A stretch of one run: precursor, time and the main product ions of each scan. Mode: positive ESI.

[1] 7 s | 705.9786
194.0292;9 345.8996;8 377.0907;9 398.9639;12 405.2413;9 407.9426;8 441.2973;12 444.9127;9 449.4916;12 455.9875;9 460.0423;9 501.5280;16 519.9952;9 583.0135;9 584.8651;12 602.0058;9 602.1201;12 609.8263;13 619.9777;11 622.0110;9 639.9778;12 644.0178;100 644.0876;12 644.1987;8 645.0048;22 667.9887;12 700.1443;12 705.9796;25

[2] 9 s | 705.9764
288.9447;11 352.9491;12 382.9059;15 406.9657;12 435.0980;11 455.9946;13 503.9955;10 505.0326;15 517.9980;19 518.9925;10 531.2007;9 540.0048;9 556.9536;11 558.0203;12 579.4962;11 582.0191;20 601.0312;10 601.9489;12 602.0245;20 603.0187;11 606.4886;10 616.1429;12 623.0386;11 628.9890;10 644.0103;100 645.0172;29 690.2370;10 705.9862;52

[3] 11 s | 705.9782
135.0020;9 247.9916;11 300.9547;12 310.8644;13 372.9051;12 404.9206;11 435.9702;10 456.3230;12 462.9920;12 491.7659;10 503.8480;11 514.9335;10 515.8506;13 517.9937;9 529.1202;12 582.0087;12 600.9579;10 602.0263;12 603.0221;11 644.0057;100 644.9998;26 645.9625;12 647.9493;9 665.9642;9 677.9991;10 685.9803;18 690.0079;17 705.9793;40

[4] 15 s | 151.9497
79.0375;3 93.9243;3 107.9580;3 109.0822;4 109.9588;3 110.0097;5 116.0472;3 119.0725;3 120.0807;17 122.0816;3 131.0314;3 134.0957;36 135.1047;99 136.1067;17 150.0145;4 150.1273;100

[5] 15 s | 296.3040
95.0832;6 105.0747;7 112.9276;7 114.0279;6 126.1277;7 140.1425;14 140.9230;7 141.1414;6 145.1286;10 151.1452;7 163.0491;8 163.9958;6 175.0274;6 182.9265;9 183.1875;14 184.1911;7 187.0218;15 193.0081;8 194.8912;6 205.0028;10 215.9973;7 238.8830;9 239.2294;6 247.9793;7 250.9372;8 257.2480;10 267.9894;7 296.3057;100

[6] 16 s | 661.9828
150.9959;7 213.9721;8 221.0041;7 224.9357;7 244.8956;7 249.9670;8 267.9502;7 297.0146;10 299.9648;8 317.9823;7 332.8734;7 352.4334;8 354.8174;9 387.8913;7 459.0268;8 462.9751;7 479.0464;12 481.7726;8 482.9747;7 484.9054;7 498.9685;8 510.8142;8 554.1345;9 564.8912;9 641.0051;8 658.8488;8 659.9811;100 661.9850;9

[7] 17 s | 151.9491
95.0657;3 102.0570;4 105.9619;5 108.0805;3 109.0471;4 110.0125;7 120.0807;13 120.0975;3 121.0878;3 122.0970;4 124.9903;4 127.9761;3 128.0234;4 133.0437;3 134.0595;5 134.0963;19 135.1039;65 136.1090;23 137.0294;4 149.1211;3 150.1266;100

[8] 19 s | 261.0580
98.9838;6 110.9739;4 115.0054;4 122.9826;4 124.9563;4 138.0272;4 147.0842;4 151.9977;4 152.0370;5 155.0108;4 156.9820;4 158.9926;4 161.0287;4 167.9956;4 176.9740;4 178.0257;4 198.0107;4 201.0421;4 214.9874;4 215.0243;4 219.9668;4 221.0573;5 229.0299;30 230.0369;4 231.0495;4 236.9660;4 259.0373;5 261.0585;100

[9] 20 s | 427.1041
99.0416;4 127.0389;4 130.9993;7 144.9573;6 160.9339;4 203.0495;8 209.9878;4 217.0026;4 217.0324;4 220.0576;4 220.9685;4 229.0270;12 231.0485;11 232.0600;4 233.0243;5 237.9627;4 243.9807;4 247.0418;100 248.0455;10 274.9967;5 279.0045;4 298.9968;5 305.0077;7 309.9912;4 325.0657;4 329.9640;4 349.0712;4 351.0149;4

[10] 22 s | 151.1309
91.0533;4 94.0670;4 102.9677;4 103.0344;5 106.0639;4 107.0690;4 109.0550;6 110.0069;4 112.0094;4 115.0545;4 117.0698;5 119.0137;5 120.0797;5 122.0947;4 123.0157;4 123.0929;5 124.0176;4 128.0256;4 128.1405;3 128.9815;6 132.0066;6 134.0962;35 135.0020;4 135.1037;100 136.1076;8 144.9990;3 149.1648;4 151.1296;22

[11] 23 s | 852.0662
199.0286;12 229.0294;10 231.0479;100 232.0502;11 233.0541;6 265.9763;5 356.9196;4 369.4121;5 375.8509;5 380.8484;5 406.8973;5 431.8659;7 436.8848;6 441.4391;6 464.8481;4 476.9445;6 493.9220;5 515.4529;6 540.8859;5 590.0114;4 596.9591;4 625.0569;4 643.7286;5 644.0089;60 645.0057;10 662.4804;4 677.9938;5 729.8527;5

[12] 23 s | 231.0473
109.1008;9 110.0173;8 116.9256;9 128.0616;9 128.9544;9 128.9844;8 134.9928;8 140.9564;9 144.0085;10 149.0093;9 150.0143;8 150.0753;8 161.9586;9 164.0339;9 169.0083;8 169.9073;8 171.0335;12 177.0181;9 186.0241;9 188.0300;12 190.9617;9 194.0096;10 199.0193;10 206.0897;9 213.0351;10 218.0494;9 229.0299;13 231.0482;100

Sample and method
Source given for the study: mixed oral bacterial isolates
Instrument: maXis
Material: biofilm extract
Dataset: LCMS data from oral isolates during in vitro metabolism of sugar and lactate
